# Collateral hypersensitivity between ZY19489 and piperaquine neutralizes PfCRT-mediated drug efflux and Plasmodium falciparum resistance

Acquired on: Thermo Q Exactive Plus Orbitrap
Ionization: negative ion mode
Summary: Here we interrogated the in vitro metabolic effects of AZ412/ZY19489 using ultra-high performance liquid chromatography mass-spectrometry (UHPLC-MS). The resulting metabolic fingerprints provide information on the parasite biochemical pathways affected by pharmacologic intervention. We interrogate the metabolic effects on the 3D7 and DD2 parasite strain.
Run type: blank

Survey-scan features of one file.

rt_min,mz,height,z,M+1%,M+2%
1.64,159.939,7.8e4,-,-,-
1.64,121.031,7.4e4,-,-,-
3.23,117.929,5.4e4,-,-,-
3.42,239.033,8.8e4,-,-,-
3.74,243.900,5.3e4,-,-,-
3.88,146.966,5.2e4,-,-,-
3.92,243.900,8.6e4,-,-,-
3.93,324.178,8.3e4,1,18,-
4.07,280.141,1.2e5,-,-,-
4.07,220.119,9.9e4,-,-,-
4.34,248.187,7.9e4,-,-,-
4.38,340.199,5.2e4,-,-,-
4.42,280.177,2.3e5,1,14,-
4.57,243.900,9.7e4,-,-,-
4.79,243.900,9.2e4,-,-,-
4.79,146.966,6.4e4,-,-,-
4.80,280.141,1.0e5,-,-,-
4.80,220.119,8.9e4,-,-,-
4.92,324.178,8.1e4,-,-,-
5.55,243.900,5.3e4,-,-,-
5.70,239.129,5.3e4,-,-,-
5.87,324.178,7.0e4,-,-,-
6.23,243.900,7.0e4,-,-,-
6.46,158.939,6.6e4,-,-,-
6.60,243.900,6.9e4,-,-,-
6.67,232.976,9.7e4,-,-,-
7.00,151.023,4.6e4,-,-,-
7.17,249.979,1.5e5,-,-,-
7.18,264.161,5.7e4,1,23,-
7.18,418.834,5.1e4,-,-,-
7.20,281.125,8.5e4,1,12,-
7.26,291.989,1.2e5,-,-,-
7.26,263.994,5.1e4,-,-,-
7.32,146.966,7.5e4,-,-,-
7.37,218.007,6.3e4,-,-,-
7.38,290.215,8.0e4,1,17,-
7.39,304.231,1.6e5,1,15,-
7.39,299.007,7.3e4,-,-,-
7.39,231.135,7.1e4,-,-,-
7.40,234.976,7.3e4,-,-,-
7.40,303.234,4.9e4,1,15,50
7.42,232.119,2.0e5,1,11,-
7.42,218.104,5.2e4,-,-,-
7.43,204.124,9.7e4,1,12,-
7.44,138.988,5.3e4,-,-,-
7.47,115.921,4.5e4,-,-,-
7.48,89.024,4.2e5,-,-,-
7.48,130.944,1.1e5,-,-,-
7.48,100.934,9.6e4,-,-,-
7.48,285.255,7.0e4,1,13,-
7.49,119.035,1.1e5,-,-,-
7.49,150.056,7.9e4,-,-,-
7.49,172.135,6.7e4,-,-,-
7.50,310.203,1.3e5,1,17,-
7.50,275.198,7.5e4,-,-,-
7.50,296.187,5.6e4,-,-,-
7.51,289.214,2.0e5,-,-,-
7.51,345.277,9.1e4,1,19,-
7.51,111.004,6.9e4,-,-,-
7.51,108.012,4.8e4,-,-,-
7.51,172.026,4.5e4,-,-,-
7.52,109.009,1.1e5,-,-,-
7.52,129.015,5.3e4,-,-,-
7.52,198.022,4.9e4,-,-,-
7.54,155.011,1.6e5,-,-,-
7.54,105.020,1.0e5,-,-,-
7.54,116.036,5.7e4,-,-,-
7.54,173.022,5.3e4,-,-,-
7.55,152.019,3.9e5,-,-,-
7.55,119.035,1.9e5,-,-,-
7.55,176.037,1.9e5,1,9,-
7.55,175.042,1.4e5,-,-,-
7.55,151.023,1.4e5,-,-,-
7.55,111.020,1.4e5,-,-,-
7.55,154.015,1.2e5,-,-,-
7.55,150.024,1.1e5,-,-,-
7.55,135.027,1.0e5,-,-,-
7.55,101.005,8.5e4,-,-,-
7.55,142.979,7.7e4,-,-,-
7.55,173.027,7.1e4,-,-,-
7.55,199.019,5.5e4,-,-,-
7.55,239.129,4.6e4,-,-,-
7.56,151.020,1.4e5,-,-,-
7.56,107.013,6.3e4,-,-,-
7.56,190.053,6.2e4,-,-,-
7.56,165.039,5.6e4,-,-,-
7.56,119.016,5.2e4,-,-,-
7.57,96.970,1.2e5,-,-,-
7.59,149.047,6.6e4,-,-,-
7.60,157.012,4.8e4,-,-,-
7.62,305.024,4.7e4,-,-,-
7.66,157.012,4.5e4,-,-,-
7.70,116.973,8.4e4,-,-,-
7.70,197.808,5.2e4,-,-,-
7.71,264.138,6.0e4,-,-,-
7.72,197.023,8.3e4,-,-,-
7.74,157.012,4.8e4,-,-,-
7.74,239.129,4.5e4,-,-,-
7.77,165.039,5.3e4,-,-,-
7.79,239.129,4.6e4,-,-,-
